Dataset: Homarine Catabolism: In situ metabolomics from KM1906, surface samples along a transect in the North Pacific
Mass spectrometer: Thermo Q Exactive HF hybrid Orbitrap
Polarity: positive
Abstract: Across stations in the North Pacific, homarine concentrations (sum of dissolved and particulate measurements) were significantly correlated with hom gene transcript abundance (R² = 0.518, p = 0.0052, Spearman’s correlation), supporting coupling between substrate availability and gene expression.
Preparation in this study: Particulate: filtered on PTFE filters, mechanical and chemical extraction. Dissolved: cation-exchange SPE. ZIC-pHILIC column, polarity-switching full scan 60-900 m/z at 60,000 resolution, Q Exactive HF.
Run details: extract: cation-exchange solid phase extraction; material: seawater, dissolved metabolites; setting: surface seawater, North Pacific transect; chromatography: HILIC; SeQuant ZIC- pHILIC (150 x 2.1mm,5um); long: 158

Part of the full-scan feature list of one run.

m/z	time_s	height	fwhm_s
211.042	746	6.5e4	15
89.042	746	2.9e4	12
370.184	746	2.0e4	15
148.072	746	1.8e4	17
726.347	747	5.1e4	11
730.299	747	4.9e4	11
378.150	747	4.1e4	16
433.103	747	3.3e4	19
515.163	747	3.2e4	13
243.059	747	3.0e4	14
392.116	747	2.7e4	15
455.123	747	2.6e4	16
477.104	747	2.4e4	22
755.044	747	2.0e4	18
132.077	747	1.9e4	48
212.165	747	1.7e4	29
356.279	747	1.6e4	36
311.056	748	4.1e4	11
337.153	748	4.1e4	13
224.014	748	2.0e4	15
379.150	749	1.1e5	17
495.116	749	2.0e4	24
314.147	749	1.6e4	13
176.067	750	8.5e4	14
588.233	750	6.7e4	13
543.161	750	5.6e4	13
400.222	750	5.1e4	12
374.194	750	4.8e4	14
202.064	750	3.7e4	14
398.124	750	3.0e4	19
520.176	750	2.9e4	9
162.998	750	2.8e4	15
462.123	750	2.5e4	19
129.077	750	2.2e4	167
481.120	750	1.9e4	16
527.187	750	1.7e4	9
548.165	751	2.4e4	14
73.085	751	2.0e4	9
102.046	751	2.0e4	12
169.086	751	1.9e4	112
544.214	751	6.6e4	12
60.058	751	6.2e4	25
593.133	751	3.6e4	13
175.026	751	2.1e4	14
250.128	751	1.9e4	11
226.047	751	1.7e4	15
172.024	752	3.6e4	16
571.151	753	9.5e4	13
250.050	753	6.4e4	20
434.137	753	4.2e4	19
272.031	753	2.6e4	13
418.160	753	2.1e4	15
543.209	753	1.6e4	8
115.087	753	1.6e4	26
483.110	754	5.2e4	24
190.057	754	5.0e4	14
570.146	754	2.2e4	10
460.125	754	2.0e4	19
83.086	754	1.8e4	14
268.249	755	2.9e4	118
77.039	755	2.9e4	13
258.021	755	2.1e4	14
293.030	755	1.8e4	13
238.976	756	5.9e4	14
215.988	756	2.6e4	15
232.968	756	1.7e4	11
545.110	757	2.2e4	24
236.039	757	1.7e4	13
204.033	759	2.0e4	12
92.071	761	2.2e4	72
139.050	761	2.2e4	41
130.061	761	1.7e4	13
279.903	762	3.3e4	63
438.829	763	2.4e4	44
353.906	763	2.3e4	35
358.201	763	1.7e4	58
126.091	763	1.6e4	7
234.040	764	4.3e4	14
96.056	764	4.0e4	19
212.055	764	3.1e4	14
125.038	764	2.4e4	98
60.058	765	5.1e4	15
183.040	765	4.3e4	19
235.081	765	1.7e4	14
316.954	766	1.8e4	25
274.910	767	2.4e4	49
338.870	768	3.6e4	62
396.395	768	2.3e4	26
218.936	768	1.1e5	66
140.959	768	6.6e4	70
96.958	768	4.3e4	95
315.920	768	3.0e4	61
477.869	768	1.9e4	69
140.126	768	1.8e4	6
142.996	768	1.7e4	72
252.046	768	1.6e4	19
275.928	769	3.1e4	35
227.253	769	1.7e4	23
170.154	769	1.7e4	53
300.885	770	8.0e4	62
